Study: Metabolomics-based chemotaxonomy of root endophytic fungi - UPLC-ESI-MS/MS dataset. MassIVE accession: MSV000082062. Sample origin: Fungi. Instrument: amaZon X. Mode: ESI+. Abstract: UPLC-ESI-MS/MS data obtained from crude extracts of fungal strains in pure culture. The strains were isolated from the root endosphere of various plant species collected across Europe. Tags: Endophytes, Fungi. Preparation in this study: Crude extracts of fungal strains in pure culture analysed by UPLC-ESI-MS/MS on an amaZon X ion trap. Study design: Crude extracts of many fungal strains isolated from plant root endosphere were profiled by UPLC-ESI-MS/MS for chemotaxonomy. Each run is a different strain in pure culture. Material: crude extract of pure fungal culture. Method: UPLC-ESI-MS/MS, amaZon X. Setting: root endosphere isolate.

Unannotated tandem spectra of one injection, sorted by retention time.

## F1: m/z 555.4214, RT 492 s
289.1207 ... 249, 303.0831 ... 357, 405.1501 ... 444, 449.2328 ... 221, 467.1731 ... 185, 471.1994 ... 312, 480.0966 ... 190, 493.2384 ... 215, 496.2012 ... 378, 508.1026 ... 257, 511.1737 ... 999, 512.1508 ... 335, 525.1686 ... 394, 536.2351 ... 626, 537.1874 ... 376, 538.1615 ... 193, 539.3049 ... 296, 547.0885 ... 285

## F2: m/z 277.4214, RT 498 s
107.0723 ... 130, 121.0660 ... 272, 135.1404 ... 161, 147.0920 ... 203, 161.1162 ... 230, 171.0859 ... 237, 175.1065 ... 327, 185.0660 ... 147, 189.0426 ... 202, 193.0435 ... 214, 207.0767 ... 350, 217.1458 ... 540, 221.1139 ... 289, 231.1422 ... 246, 241.1544 ... 776, 242.1079 ... 193, 259.1522 ... 999, 260.1182 ... 159

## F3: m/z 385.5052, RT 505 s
161.1003 ... 109, 163.1012 ... 96, 201.0422 ... 150, 213.0959 ... 199, 215.1557 ... 175, 217.1005 ... 85, 231.1140 ... 117, 253.1570 ... 82, 269.1692 ... 93, 285.2034 ... 145, 291.1782 ... 82, 309.1432 ... 87, 321.2352 ... 203, 339.2257 ... 215, 349.1680 ... 477, 350.1690 ... 95, 367.2109 ... 999, 368.2013 ... 152

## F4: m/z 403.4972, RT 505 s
173.1660 ... 42, 175.0950 ... 42, 187.1012 ... 51, 189.0349 ... 54, 213.1022 ... 34, 215.0756 ... 47, 231.1699 ... 47, 289.1578 ... 42, 337.2255 ... 79, 339.2546 ... 72, 349.2128 ... 211, 350.2092 ... 42, 367.2527 ... 755, 368.2238 ... 138, 385.2091 ... 999, 386.2320 ... 273

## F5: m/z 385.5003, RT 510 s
147.1247 ... 92, 201.1654 ... 190, 213.0634 ... 99, 215.1333 ... 172, 217.1179 ... 119, 231.1067 ... 180, 249.1523 ... 91, 255.1561 ... 103, 257.1214 ... 105, 267.1851 ... 105, 315.0289 ... 110, 321.2138 ... 207, 337.2294 ... 165, 339.2670 ... 195, 349.2130 ... 481, 350.2130 ... 104, 367.1912 ... 999, 368.2548 ... 223

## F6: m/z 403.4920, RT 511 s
189.1645 ... 40, 201.1732 ... 62, 203.1776 ... 35, 235.1625 ... 36, 337.2761 ... 39, 339.2167 ... 109, 349.2375 ... 146, 350.2476 ... 48, 355.1682 ... 59, 357.2737 ... 38, 367.2286 ... 613, 368.2528 ... 142, 385.2221 ... 999, 386.1901 ... 212

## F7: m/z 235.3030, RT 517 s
117.1116 ... 160, 119.1032 ... 230, 131.0662 ... 230, 144.1322 ... 177, 147.1131 ... 390, 151.0344 ... 168, 157.0912 ... 403, 159.0708 ... 999, 161.0948 ... 144, 175.0257 ... 572, 176.0178 ... 576, 179.0561 ... 244, 185.0377 ... 401, 189.0916 ... 610, 191.1241 ... 913, 203.0790 ... 650, 207.0312 ... 310, 217.0618 ... 152

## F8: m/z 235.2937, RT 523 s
131.0782 ... 284, 133.0982 ... 158, 139.0264 ... 157, 147.1188 ... 351, 151.0842 ... 148, 157.0875 ... 335, 159.1175 ... 999, 161.0875 ... 171, 165.0322 ... 217, 175.0876 ... 791, 176.1130 ... 315, 185.0492 ... 507, 189.0796 ... 823, 191.1165 ... 588, 193.0551 ... 272, 203.0461 ... 632, 207.1192 ... 277, 217.0183 ... 198

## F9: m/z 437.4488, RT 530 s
223.0641 ... 229, 223.9312 ... 148, 251.0277 ... 183, 259.0086 ... 200, 274.1430 ... 176, 303.0863 ... 999, 304.1132 ... 281, 311.0532 ... 154, 340.1468 ... 190, 362.1125 ... 193, 363.1235 ... 177, 391.2676 ... 172, 393.1324 ... 249, 407.1698 ... 315, 418.2441 ... 475, 419.2298 ... 524, 420.2885 ... 165, 421.2169 ... 689

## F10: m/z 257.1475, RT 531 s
115.0219 ... 382, 131.0118 ... 650, 183.0842 ... 676, 187.0375 ... 993, 195.1039 ... 534, 198.7729 ... 686, 199.0685 ... 999, 201.1264 ... 827, 237.2302 ... 433, 239.2264 ... 353, 239.9279 ... 439, 242.0531 ... 373, 255.0530 ... 784

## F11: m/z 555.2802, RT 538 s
271.9938 ... 155, 361.1976 ... 195, 405.1703 ... 143, 423.9932 ... 177, 449.1436 ... 204, 467.2414 ... 350, 486.1001 ... 245, 487.3496 ... 165, 493.1062 ... 181, 509.1744 ... 159, 510.1884 ... 289, 511.2583 ... 999, 512.1682 ... 167, 535.2177 ... 264, 537.2195 ... 451, 537.5240 ... 235, 538.1171 ... 157, 539.2169 ... 187

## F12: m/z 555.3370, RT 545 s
190.0476 ... 263, 228.9873 ... 193, 243.0813 ... 226, 243.9595 ... 239, 272.0046 ... 999, 272.8045 ... 224, 405.2895 ... 271, 435.1725 ... 199, 467.1422 ... 238, 486.0920 ... 208, 493.1302 ... 447, 511.2189 ... 678, 512.1300 ... 304, 535.2938 ... 235, 536.2131 ... 287, 537.2975 ... 530, 538.1938 ... 196, 539.1012 ... 181

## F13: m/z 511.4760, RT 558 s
386.0822 ... 360, 425.2417 ... 265, 437.2118 ... 254, 445.4283 ... 207, 449.2107 ... 264, 451.2693 ... 285, 464.1406 ... 250, 467.1939 ... 999, 468.1205 ... 333, 473.7092 ... 269, 492.1560 ... 410, 492.9528 ... 520, 493.2097 ... 228, 493.7109 ... 259, 494.0951 ... 359, 494.4332 ... 222, 495.1122 ... 196, 495.3651 ... 425

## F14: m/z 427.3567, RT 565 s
339.2276 ... 31, 349.2315 ... 330, 350.1769 ... 110, 367.2444 ... 999, 368.2411 ... 230, 369.1580 ... 34, 385.1939 ... 69, 409.2298 ... 156

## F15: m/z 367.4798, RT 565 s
135.1020 ... 84, 140.0226 ... 67, 172.9959 ... 78, 199.1272 ... 79, 213.0383 ... 153, 215.1648 ... 77, 223.0743 ... 66, 239.0667 ... 61, 253.0880 ... 80, 273.0773 ... 100, 281.1261 ... 61, 293.2746 ... 76, 321.2178 ... 170, 322.1302 ... 84, 339.2329 ... 232, 340.2220 ... 86, 349.1992 ... 999, 350.2802 ... 199

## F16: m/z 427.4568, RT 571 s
225.0769 ... 42, 227.0858 ... 39, 245.1411 ... 45, 321.1843 ... 34, 349.2126 ... 356, 350.2852 ... 94, 367.2115 ... 999, 368.2095 ... 271, 385.2039 ... 64, 391.2440 ... 30, 396.3010 ... 146, 397.3126 ... 45, 408.2453 ... 44, 409.2468 ... 245, 410.2331 ... 91

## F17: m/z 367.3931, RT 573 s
163.0258 ... 76, 173.1066 ... 62, 189.1724 ... 64, 203.1603 ... 64, 213.0571 ... 182, 215.1753 ... 113, 253.1616 ... 125, 267.0524 ... 62, 283.2193 ... 76, 309.1458 ... 100, 311.2211 ... 136, 321.1942 ... 75, 325.0685 ... 65, 339.1307 ... 154, 348.2007 ... 286, 349.2048 ... 999, 350.1839 ... 167, 364.7360 ... 77

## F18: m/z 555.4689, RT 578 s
261.1346 ... 250, 271.0212 ... 492, 273.1544 ... 284, 317.1781 ... 359, 449.2134 ... 248, 451.1319 ... 449, 455.1252 ... 209, 467.1681 ... 301, 493.1021 ... 335, 502.2728 ... 242, 508.9599 ... 246, 511.1950 ... 999, 512.2475 ... 517, 515.0872 ... 356, 534.3158 ... 250, 535.2297 ... 433, 536.7986 ... 427, 537.2836 ... 422

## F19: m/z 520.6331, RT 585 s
184.0264 ... 999, 185.0804 ... 48, 502.3149 ... 776, 503.3203 ... 189, 504.2939 ... 35

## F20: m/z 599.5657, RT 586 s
201.0637 ... 853, 255.1502 ... 115, 311.0738 ... 293, 328.6857 ... 115, 329.0293 ... 506, 330.1897 ... 70, 347.0533 ... 71, 383.1812 ... 291, 401.1770 ... 999, 493.1667 ... 74, 511.2320 ... 169, 529.1343 ... 347, 554.0848 ... 73, 555.2405 ... 117, 564.0328 ... 78, 581.1914 ... 79, 581.6603 ... 84, 583.2422 ... 226

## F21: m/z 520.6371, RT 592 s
184.0492 ... 726, 184.9949 ... 55, 315.1270 ... 141, 364.1305 ... 51, 365.0852 ... 219, 483.1787 ... 34, 501.3331 ... 81, 502.3018 ... 999, 503.2823 ... 302

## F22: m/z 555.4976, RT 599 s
297.0530 ... 203, 310.0852 ... 194, 352.6612 ... 199, 373.0732 ... 220, 415.2000 ... 428, 495.2512 ... 196, 510.1132 ... 361, 511.2094 ... 766, 513.0625 ... 622, 515.1531 ... 999, 519.4131 ... 206, 532.2725 ... 248, 533.3936 ... 395, 534.0036 ... 276, 536.3220 ... 205, 537.5861 ... 317, 538.4184 ... 257, 545.7720 ... 220

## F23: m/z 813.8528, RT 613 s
296.1606 ... 115, 409.2137 ... 137, 516.2227 ... 73, 569.2906 ... 42, 573.2570 ... 94, 587.2677 ... 280, 588.2316 ... 115, 604.2158 ... 42, 658.3061 ... 37, 686.3825 ... 211, 687.3418 ... 69, 700.3546 ... 609, 701.3342 ... 213, 702.3837 ... 56, 715.2925 ... 44, 785.4511 ... 999, 786.3957 ... 446, 787.4515 ... 167

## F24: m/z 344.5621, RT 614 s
102.0650 ... 607, 120.1233 ... 999, 240.1939 ... 100, 282.2716 ... 129, 299.2554 ... 57, 300.3027 ... 780, 301.2824 ... 211, 302.8669 ... 31

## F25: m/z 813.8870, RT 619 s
296.1987 ... 73, 409.2085 ... 70, 502.2461 ... 36, 516.2729 ... 40, 573.2215 ... 159, 574.1709 ... 46, 587.2728 ... 187, 588.2570 ... 89, 686.3538 ... 238, 687.3208 ... 108, 700.3231 ... 428, 701.3389 ... 138, 715.3257 ... 46, 785.4423 ... 999, 786.4105 ... 417, 787.4105 ... 115

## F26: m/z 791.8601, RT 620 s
256.1487 ... 88, 292.1323 ... 162, 355.2424 ... 110, 369.2216 ... 156, 387.2186 ... 112, 395.2465 ... 88, 401.2264 ... 51, 423.1740 ... 160, 437.2365 ... 130, 482.2553 ... 177, 483.3177 ... 53, 500.3159 ... 999, 501.2807 ... 199, 536.2428 ... 463, 537.2910 ... 146, 649.2968 ... 52, 763.4064 ... 190, 764.4242 ... 76

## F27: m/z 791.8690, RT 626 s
256.0900 ... 62, 292.0882 ... 97, 341.2232 ... 43, 355.1545 ... 98, 369.1953 ... 95, 387.2453 ... 75, 409.2406 ... 44, 423.2249 ... 81, 437.2077 ... 94, 482.3317 ... 79, 500.2877 ... 999, 501.2586 ... 190, 536.2131 ... 253, 537.2291 ... 59, 607.3238 ... 32, 763.4147 ... 129, 764.3892 ... 75

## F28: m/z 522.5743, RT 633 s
184.0484 ... 607, 185.0641 ... 60, 360.1355 ... 54, 377.1132 ... 35, 394.1384 ... 31, 437.1120 ... 31, 442.1887 ... 83, 451.2681 ... 56, 475.1176 ... 39, 485.1721 ... 63, 498.9560 ... 39, 503.2965 ... 152, 504.3102 ... 999, 505.2571 ... 273, 506.3764 ... 46

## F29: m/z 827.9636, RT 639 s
296.1340 ... 80, 409.2650 ... 50, 423.2475 ... 70, 516.2411 ... 87, 569.3003 ... 37, 587.2528 ... 408, 588.2411 ... 166, 604.2885 ... 62, 605.2944 ... 36, 700.3416 ... 690, 701.3192 ... 264, 702.3214 ... 45, 713.3231 ... 34, 714.3589 ... 32, 729.3381 ... 60, 799.4769 ... 999, 800.4283 ... 446, 801.4407 ... 168

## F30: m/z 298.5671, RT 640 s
125.9581 ... 55, 189.1149 ... 79, 193.1155 ... 135, 218.9594 ... 339, 237.9911 ... 244, 245.0531 ... 280, 270.1778 ... 223, 279.1848 ... 237, 280.0589 ... 999, 295.0527 ... 110

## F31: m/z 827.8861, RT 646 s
296.1154 ... 88, 409.2767 ... 43, 423.2584 ... 152, 498.1971 ... 58, 516.1687 ... 66, 517.1820 ... 34, 569.2643 ... 38, 587.2202 ... 446, 588.2249 ... 152, 604.2665 ... 92, 700.3501 ... 824, 701.3330 ... 320, 702.3003 ... 69, 713.4177 ... 37, 729.4647 ... 46, 799.4517 ... 999, 800.4152 ... 578, 801.4887 ... 128

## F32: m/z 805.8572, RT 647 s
256.1312 ... 96, 292.1326 ... 157, 341.1908 ... 78, 369.2291 ... 173, 383.2490 ... 93, 387.1868 ... 80, 401.2603 ... 84, 409.1983 ... 97, 437.1814 ... 315, 438.2100 ... 46, 496.2956 ... 175, 514.3226 ... 999, 515.3246 ... 224, 550.2686 ... 447, 551.2429 ... 159, 621.2792 ... 70, 777.4402 ... 192, 778.4473 ... 122

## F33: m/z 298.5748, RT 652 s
175.0830 ... 102, 195.0520 ... 123, 268.1211 ... 348, 268.2741 ... 170, 279.2103 ... 999, 281.0897 ... 38, 282.2718 ... 404

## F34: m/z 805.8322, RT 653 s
256.1252 ... 69, 292.1296 ... 164, 310.0939 ... 46, 341.2549 ... 114, 369.2171 ... 240, 383.2207 ... 93, 387.2657 ... 76, 401.2308 ... 135, 409.2369 ... 118, 437.2026 ... 230, 496.3550 ... 137, 514.2885 ... 999, 515.3031 ... 210, 550.2567 ... 489, 551.2835 ... 125, 621.2928 ... 70, 777.4270 ... 202, 778.4008 ... 60

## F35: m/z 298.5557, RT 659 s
197.1153 ... 324, 211.0652 ... 156, 261.2089 ... 207, 268.1545 ... 639, 279.1502 ... 999, 280.1365 ... 40

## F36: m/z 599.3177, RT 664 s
415.1979 ... 633, 422.6535 ... 201, 449.2271 ... 203, 493.1626 ... 270, 511.1440 ... 301, 512.2554 ... 382, 513.2538 ... 295, 537.2419 ... 182, 554.2486 ... 274, 555.2556 ... 999, 556.2556 ... 458, 558.1311 ... 318, 578.9551 ... 205, 580.2652 ... 387, 581.3666 ... 927, 582.1091 ... 183, 582.3989 ... 451, 597.1859 ... 386

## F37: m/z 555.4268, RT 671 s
336.3344 ... 145, 340.9908 ... 131, 371.2539 ... 254, 393.2112 ... 131, 405.1874 ... 251, 423.1350 ... 169, 449.1345 ... 131, 467.1637 ... 191, 508.1919 ... 154, 511.2190 ... 999, 514.1759 ... 136, 515.1660 ... 133, 527.0570 ... 167, 536.3010 ... 220, 537.3204 ... 315, 538.3331 ... 229, 539.2915 ... 155, 547.2958 ... 171

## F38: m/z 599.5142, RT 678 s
265.0707 ... 121, 303.0952 ... 110, 327.3789 ... 124, 344.2225 ... 146, 397.0638 ... 117, 415.2257 ... 233, 467.2445 ... 133, 511.1985 ... 204, 512.1719 ... 117, 537.1535 ... 131, 539.3578 ... 146, 555.2808 ... 530, 580.1873 ... 204, 580.8454 ... 115, 581.2701 ... 107, 582.4371 ... 152, 583.3325 ... 999, 584.3668 ... 106

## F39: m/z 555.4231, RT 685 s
257.0688 ... 244, 300.2346 ... 299, 315.0238 ... 204, 371.1955 ... 715, 400.1192 ... 157, 404.2335 ... 207, 405.1465 ... 144, 493.2880 ... 204, 494.1626 ... 147, 495.2059 ... 166, 503.1720 ... 142, 511.2149 ... 744, 528.7113 ... 177, 535.2739 ... 207, 536.3285 ... 335, 537.2491 ... 192, 538.0688 ... 144, 539.3712 ... 999

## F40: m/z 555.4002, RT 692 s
261.1157 ... 154, 300.1371 ... 218, 309.0837 ... 255, 327.0513 ... 200, 371.1862 ... 469, 391.1803 ... 164, 406.1284 ... 167, 423.1552 ... 212, 493.2361 ... 233, 509.3206 ... 273, 511.1471 ... 665, 511.3746 ... 232, 512.1918 ... 198, 516.2094 ... 195, 536.1932 ... 217, 537.3069 ... 194, 538.1572 ... 999, 538.4464 ... 254

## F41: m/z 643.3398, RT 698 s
449.1157 ... 194, 459.1859 ... 999, 466.2102 ... 212, 467.2534 ... 475, 479.1148 ... 164, 499.2405 ... 180, 511.1435 ... 238, 555.2133 ... 183, 556.2687 ... 415, 581.0546 ... 312, 581.2606 ... 216, 592.7408 ... 155, 599.2644 ... 851, 600.2275 ... 244, 609.2828 ... 164, 624.3615 ... 261, 625.3980 ... 254, 641.0885 ... 208

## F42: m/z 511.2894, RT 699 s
221.0568 ... 327, 299.0531 ... 194, 315.0999 ... 185, 327.2105 ... 999, 328.0933 ... 181, 339.1469 ... 178, 377.3436 ... 757, 378.2795 ... 359, 379.3171 ... 195, 421.3792 ... 304, 423.3111 ... 215, 465.2270 ... 205, 465.4802 ... 200, 467.2178 ... 504, 488.3189 ... 289, 490.8561 ... 260, 493.2254 ... 264, 494.3812 ... 176

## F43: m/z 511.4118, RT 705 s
177.0953 ... 122, 327.1769 ... 557, 355.1603 ... 999, 377.3103 ... 104, 379.0056 ... 78, 409.0630 ... 97, 425.1156 ... 89, 463.0765 ... 89, 467.1819 ... 171, 468.1739 ... 93, 475.1308 ... 130, 476.1237 ... 82, 479.1446 ... 101, 492.2008 ... 107, 493.1046 ... 485, 493.5602 ... 88, 493.9901 ... 135, 495.2148 ... 158

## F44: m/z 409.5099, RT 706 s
195.0463 ... 94, 213.0466 ... 225, 242.9137 ... 101, 263.1449 ... 152, 265.0988 ... 154, 267.1353 ... 779, 268.1393 ... 98, 295.1900 ... 104, 309.1538 ... 416, 310.1898 ... 92, 321.1520 ... 237, 334.1248 ... 999, 335.1365 ... 579, 336.2261 ... 118, 378.1286 ... 573, 379.0299 ... 100, 383.1686 ... 142, 391.2499 ... 572

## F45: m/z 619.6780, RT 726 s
207.0843 ... 181, 210.9852 ... 173, 332.0978 ... 999, 343.1469 ... 203, 391.2374 ... 175, 393.1233 ... 237, 437.2373 ... 174, 479.1783 ... 177, 499.2853 ... 172, 559.1796 ... 157, 560.1075 ... 749, 570.1471 ... 162, 578.9979 ... 172, 582.2559 ... 378, 600.3079 ... 221, 600.4803 ... 159, 601.4229 ... 295, 602.4001 ... 214

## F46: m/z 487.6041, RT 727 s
214.8657 ... 333, 235.2173 ... 493, 304.9594 ... 498, 325.1471 ... 999, 338.2733 ... 287, 407.3655 ... 261, 422.5047 ... 250, 441.2618 ... 238, 441.9594 ... 491, 443.1122 ... 653, 443.3634 ... 185, 444.1469 ... 169, 447.9391 ... 191, 457.0531 ... 315, 464.4282 ... 586, 469.2549 ... 831, 470.9742 ... 232, 485.0525 ... 216

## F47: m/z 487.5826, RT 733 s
269.1193 ... 205, 305.1155 ... 205, 319.2358 ... 303, 322.0065 ... 222, 337.0783 ... 322, 356.2097 ... 193, 397.1470 ... 213, 409.2341 ... 203, 427.3169 ... 296, 441.1352 ... 264, 443.2598 ... 259, 445.2346 ... 205, 468.3033 ... 269, 469.3131 ... 695, 469.9918 ... 212, 470.3657 ... 999, 471.2582 ... 290, 475.1780 ... 183

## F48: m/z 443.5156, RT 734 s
230.0632 ... 114, 247.1479 ... 157, 265.1246 ... 173, 271.1473 ... 95, 283.1060 ... 115, 299.1187 ... 142, 309.1253 ... 93, 315.2153 ... 136, 353.1597 ... 108, 379.2370 ... 130, 405.2284 ... 251, 406.2031 ... 118, 407.2062 ... 322, 413.2574 ... 94, 423.2581 ... 999, 424.1839 ... 307, 425.3035 ... 812, 426.2348 ... 294

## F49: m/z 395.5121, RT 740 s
241.1747 ... 65, 251.1187 ... 209, 252.1499 ... 88, 253.1787 ... 68, 269.1541 ... 328, 270.1996 ... 71, 271.1510 ... 100, 283.1832 ... 65, 293.1613 ... 367, 294.1691 ... 100, 297.2045 ... 58, 307.1653 ... 197, 311.1957 ... 999, 312.1570 ... 200, 325.1680 ... 91, 335.2022 ... 66, 377.2904 ... 783, 378.2756 ... 198

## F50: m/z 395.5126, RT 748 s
201.1768 ... 105, 215.0369 ... 73, 241.1224 ... 78, 251.1136 ... 227, 255.1149 ... 62, 269.1315 ... 244, 279.1522 ... 110, 283.2184 ... 83, 293.1454 ... 325, 294.1259 ... 73, 307.1987 ... 136, 311.1786 ... 520, 325.2099 ... 93, 335.3038 ... 83, 352.2751 ... 59, 376.3260 ... 58, 377.3125 ... 999, 378.2726 ... 106

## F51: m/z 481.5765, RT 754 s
355.1856 ... 999, 356.1811 ... 259, 357.1730 ... 38, 453.3217 ... 320, 465.2853 ... 51

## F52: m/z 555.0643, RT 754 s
177.1309 ... 111, 301.1280 ... 110, 313.3030 ... 103, 335.1437 ... 100, 350.2583 ... 120, 388.7120 ... 117, 391.6530 ... 138, 416.1469 ... 97, 419.1404 ... 999, 420.1791 ... 196, 467.1190 ... 171, 493.2318 ... 301, 511.1491 ... 183, 511.3645 ... 121, 512.0699 ... 104, 531.8541 ... 103, 538.2558 ... 318, 539.3884 ... 203

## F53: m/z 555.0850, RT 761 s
327.0941 ... 240, 371.1317 ... 239, 382.1468 ... 246, 385.1780 ... 307, 390.3031 ... 218, 400.0540 ... 240, 419.1705 ... 336, 450.1781 ... 235, 463.9627 ... 217, 467.2719 ... 258, 493.1999 ... 315, 511.2422 ... 999, 512.1836 ... 262, 524.3492 ... 276, 536.2590 ... 425, 536.6257 ... 215, 537.4031 ... 706, 553.0631 ... 242

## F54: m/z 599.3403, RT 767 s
282.9770 ... 138, 303.0657 ... 121, 317.1167 ... 118, 343.0741 ... 115, 371.2397 ... 136, 449.2495 ... 113, 483.1400 ... 151, 493.1906 ... 200, 509.2096 ... 155, 512.1549 ... 113, 537.2617 ... 214, 539.2562 ... 173, 555.2458 ... 999, 556.2175 ... 110, 572.1610 ... 129, 580.2814 ... 151, 581.3545 ... 770, 582.2993 ... 157

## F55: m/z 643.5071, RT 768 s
343.1635 ... 60, 415.0528 ... 59, 493.2162 ... 92, 511.1655 ... 72, 529.1848 ... 56, 537.2025 ... 97, 538.3123 ... 78, 555.2693 ... 140, 556.1562 ... 82, 559.2229 ... 67, 581.2649 ... 91, 599.2241 ... 384, 599.4449 ... 71, 599.7943 ... 81, 611.2552 ... 69, 624.4699 ... 90, 625.3801 ... 999, 626.2820 ... 275

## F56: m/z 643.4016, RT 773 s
267.2407 ... 87, 285.0645 ... 73, 385.3657 ... 87, 416.2678 ... 76, 493.1709 ... 109, 511.2024 ... 118, 537.2542 ... 140, 555.3757 ... 104, 556.2366 ... 167, 557.2491 ... 108, 581.2037 ... 108, 599.2454 ... 458, 600.1892 ... 70, 624.3273 ... 117, 624.7220 ... 79, 625.2784 ... 999, 626.3920 ... 570, 641.2684 ... 107

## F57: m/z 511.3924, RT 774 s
176.9785 ... 98, 242.9844 ... 65, 283.0921 ... 152, 327.1107 ... 50, 342.3324 ... 53, 343.1809 ... 999, 344.1962 ... 204, 395.6914 ... 58, 397.2628 ... 56, 406.1698 ... 90, 449.2600 ... 73, 465.2764 ... 61, 467.2279 ... 285, 493.3389 ... 983, 494.3092 ... 350, 500.2917 ... 140, 500.7570 ... 254, 501.2373 ... 153

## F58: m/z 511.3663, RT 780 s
177.0292 ... 36, 283.0746 ... 77, 343.2289 ... 110, 345.0337 ... 33, 377.1974 ... 35, 377.4389 ... 51, 449.2095 ... 67, 449.3940 ... 65, 465.1281 ... 49, 467.2228 ... 136, 468.2947 ... 35, 475.3156 ... 40, 482.4461 ... 41, 493.3368 ... 999, 493.9137 ... 59, 494.3534 ... 151, 500.7422 ... 36, 502.1013 ... 51

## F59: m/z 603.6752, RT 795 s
330.2120 ... 32, 393.1418 ... 35, 514.2719 ... 41, 530.4595 ... 35, 556.0855 ... 32, 559.3367 ... 93, 560.3478 ... 84, 567.2764 ... 49, 568.3046 ... 45, 584.2958 ... 41, 585.2138 ... 63, 599.2619 ... 999, 600.2952 ... 229, 601.2679 ... 154

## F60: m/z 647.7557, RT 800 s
273.0684 ... 205, 329.1519 ... 210, 347.1374 ... 324, 385.2076 ... 452, 393.1894 ... 270, 419.2093 ... 156, 438.2405 ... 150, 441.2114 ... 999, 442.2320 ... 193, 527.3751 ... 405, 585.2471 ... 279, 591.3323 ... 960, 592.4179 ... 232, 606.9310 ... 157, 611.4276 ... 742, 612.4425 ... 255, 629.2508 ... 206, 646.2268 ... 214

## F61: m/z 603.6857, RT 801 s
249.0967 ... 250, 261.1465 ... 209, 275.0845 ... 301, 295.9594 ... 260, 303.3341 ... 255, 305.3355 ... 267, 417.1501 ... 391, 445.0980 ... 554, 474.3121 ... 373, 483.3108 ... 999, 528.1782 ... 260, 545.1557 ... 220, 548.1785 ... 390, 559.3877 ... 264, 567.6118 ... 212, 584.2476 ... 526, 587.2232 ... 216, 596.7745 ... 225

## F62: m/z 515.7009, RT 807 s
210.0535 ... 337, 269.2769 ... 442, 318.0291 ... 327, 345.0851 ... 393, 349.1036 ... 423, 395.2449 ... 999, 395.4255 ... 482, 448.4279 ... 343, 458.3031 ... 389, 469.2938 ... 380, 471.4013 ... 601, 490.8102 ... 368, 496.1301 ... 430, 496.3579 ... 373, 497.2561 ... 483, 497.4844 ... 565, 499.3192 ... 589, 507.7313 ... 416

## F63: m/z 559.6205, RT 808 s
262.1231 ... 39, 439.3160 ... 46, 456.2074 ... 41, 474.2783 ... 352, 475.3574 ... 70, 515.3529 ... 32, 524.3527 ... 65, 536.7421 ... 33, 540.4707 ... 32, 542.3284 ... 999, 543.3214 ... 171

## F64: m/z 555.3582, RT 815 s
271.3319 ... 36, 273.0790 ... 999, 274.0427 ... 210, 275.0295 ... 49, 299.1057 ... 43, 370.9807 ... 43, 379.2640 ... 38, 405.1518 ... 39, 467.2151 ... 44, 499.1618 ... 35, 511.2210 ... 245, 512.2208 ... 112, 515.1057 ... 65, 536.2753 ... 76, 537.1371 ... 125, 537.4073 ... 105, 538.2493 ... 71, 539.4364 ... 44

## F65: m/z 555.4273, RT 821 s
273.0887 ... 751, 274.0117 ... 217, 287.0768 ... 161, 317.2406 ... 244, 371.1471 ... 137, 375.2346 ... 129, 423.1610 ... 206, 427.3646 ... 148, 433.1468 ... 180, 449.1782 ... 133, 511.2551 ... 999, 519.0519 ... 163, 536.2269 ... 150, 536.6055 ... 130, 537.1974 ... 329, 538.2275 ... 184, 538.4367 ... 350, 553.3107 ... 141

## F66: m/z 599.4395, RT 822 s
345.0707 ... 153, 405.1434 ... 212, 410.1467 ... 122, 449.1859 ... 126, 460.1317 ... 110, 467.1954 ... 139, 487.2473 ... 154, 493.1244 ... 109, 511.1891 ... 377, 537.1599 ... 223, 555.2625 ... 999, 556.1693 ... 442, 558.1169 ... 117, 561.7091 ... 108, 581.2659 ... 653, 582.3686 ... 184, 583.3647 ... 150, 597.4735 ... 112

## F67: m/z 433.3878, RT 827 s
361.2279 ... 35, 386.0843 ... 287, 411.2094 ... 793, 412.2721 ... 460, 414.2405 ... 273, 415.1794 ... 999, 416.2404 ... 739

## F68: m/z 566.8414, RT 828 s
209.0530 ... 34, 254.0816 ... 46, 255.1720 ... 39, 341.2903 ... 673, 342.2599 ... 132, 359.2766 ... 53, 359.9012 ... 40, 387.2327 ... 999, 387.7583 ... 517, 388.2191 ... 418, 388.7372 ... 78, 389.2158 ... 70, 415.1936 ... 38, 417.0938 ... 32, 507.2553 ... 93, 509.2144 ... 31, 510.7407 ... 46, 551.2859 ... 47

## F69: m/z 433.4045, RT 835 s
278.8987 ... 123, 304.0502 ... 172, 311.2825 ... 126, 312.2896 ... 121, 375.2096 ... 140, 376.2411 ... 123, 378.0529 ... 162, 383.1156 ... 179, 386.0824 ... 147, 387.2856 ... 323, 388.2424 ... 286, 395.4355 ... 302, 410.1785 ... 195, 413.3551 ... 389, 414.2759 ... 999, 415.1921 ... 217, 416.2173 ... 135, 431.3794 ... 176

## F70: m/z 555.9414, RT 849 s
262.1148 ... 146, 270.1889 ... 95, 283.3347 ... 111, 298.2347 ... 67, 311.2714 ... 175, 312.3021 ... 60, 371.2848 ... 47, 436.3344 ... 42, 511.2145 ... 109, 512.2125 ... 84, 520.3294 ... 94, 521.3136 ... 55, 536.4394 ... 87, 537.3948 ... 54, 538.3312 ... 999, 539.0254 ... 44, 539.2946 ... 275, 539.4576 ... 85

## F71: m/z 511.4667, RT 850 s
226.1696 ... 156, 255.0505 ... 167, 283.2006 ... 306, 322.0093 ... 140, 327.1115 ... 285, 335.1721 ... 151, 383.1755 ... 154, 427.2170 ... 299, 453.3391 ... 138, 461.3649 ... 166, 463.2728 ... 220, 467.2197 ... 999, 477.3055 ... 348, 491.2425 ... 275, 492.1821 ... 176, 492.4057 ... 187, 494.2246 ... 138, 495.2369 ... 165

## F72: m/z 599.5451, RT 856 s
309.2403 ... 118, 319.0825 ... 111, 343.1312 ... 141, 361.1645 ... 90, 423.1762 ... 181, 447.2162 ... 143, 467.2102 ... 156, 511.1628 ... 102, 517.1312 ... 95, 530.2229 ... 999, 531.2048 ... 183, 552.2777 ... 85, 555.2221 ... 874, 556.2515 ... 119, 563.2909 ... 173, 563.4663 ... 142, 579.9255 ... 88, 581.3251 ... 189

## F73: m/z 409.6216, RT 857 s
171.0339 ... 119, 225.1398 ... 114, 229.0668 ... 129, 243.0961 ... 111, 257.1612 ... 91, 267.1242 ... 97, 269.0605 ... 136, 283.1087 ... 412, 284.1364 ... 304, 285.1589 ... 999, 286.1414 ... 97, 296.1509 ... 114, 311.1343 ... 120, 325.1327 ... 102, 339.2288 ... 553, 363.2751 ... 126, 391.2669 ... 264, 392.2452 ... 237

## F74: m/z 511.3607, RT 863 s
227.0385 ... 237, 255.1467 ... 235, 256.2179 ... 221, 283.0659 ... 305, 285.3524 ... 534, 309.1157 ... 219, 327.2265 ... 231, 413.3369 ... 298, 423.1854 ... 243, 439.4195 ... 246, 447.1880 ... 342, 464.5361 ... 218, 465.3449 ... 547, 466.3828 ... 663, 467.1653 ... 999, 495.2797 ... 378, 509.4779 ... 198, 509.8055 ... 220
